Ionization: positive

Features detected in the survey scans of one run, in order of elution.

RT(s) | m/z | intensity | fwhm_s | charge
975 | 665.563 | 5.3e1 | 6 | -
975 | 659.625 | 4.9e1 | 8 | -
975 | 369.321 | 4.3e1 | 8 | -
976 | 437.378 | 1.5e2 | 13 | -
976 | 634.618 | 1.4e2 | 24 | 1
976 | 480.435 | 1.4e2 | 19 | -
976 | 581.570 | 1.3e2 | 5 | -
976 | 335.279 | 1.3e2 | 26 | -
976 | 521.473 | 1.3e2 | 7 | -
976 | 571.467 | 1.3e2 | 15 | -
976 | 492.446 | 1.2e2 | 20 | -
976 | 466.416 | 1.1e2 | 3 | -
976 | 646.611 | 1.1e2 | 2 | -
976 | 530.454 | 9.7e1 | 13 | -
976 | 408.357 | 8.9e1 | 7 | -
976 | 419.332 | 8.2e1 | 7 | -
976 | 609.598 | 7.7e1 | 4 | -
976 | 385.322 | 7.6e1 | 7 | -
976 | 678.668 | 6.9e1 | 5 | -
976 | 500.411 | 6.5e1 | 4 | -
976 | 488.403 | 6.5e1 | 5 | -
976 | 668.615 | 5.7e1 | 5 | -
976 | 758.608 | 5.7e1 | 6 | -
976 | 691.675 | 4.5e1 | 3 | -
976 | 748.572 | 4.3e1 | 3 | -
976 | 396.340 | 1.5e2 | 5 | -
976 | 491.422 | 1.0e2 | 9 | -
976 | 617.567 | 8.6e1 | 7 | -
976 | 393.320 | 7.7e1 | 8 | -
976 | 651.642 | 6.0e1 | 5 | -
976 | 790.599 | 5.8e1 | 6 | 1
976 | 102.091 | 4.7e1 | 5 | -
977 | 557.444 | 1.2e2 | 4 | -
977 | 553.548 | 1.1e2 | 6 | -
977 | 366.314 | 1.1e2 | 32 | -
977 | 645.517 | 5.2e1 | 4 | -
977 | 528.549 | 5.0e1 | 7 | -
977 | 707.485 | 4.8e1 | 7 | -
977 | 428.407 | 4.3e1 | 5 | -
977 | 223.067 | 1.0e2 | 4 | -
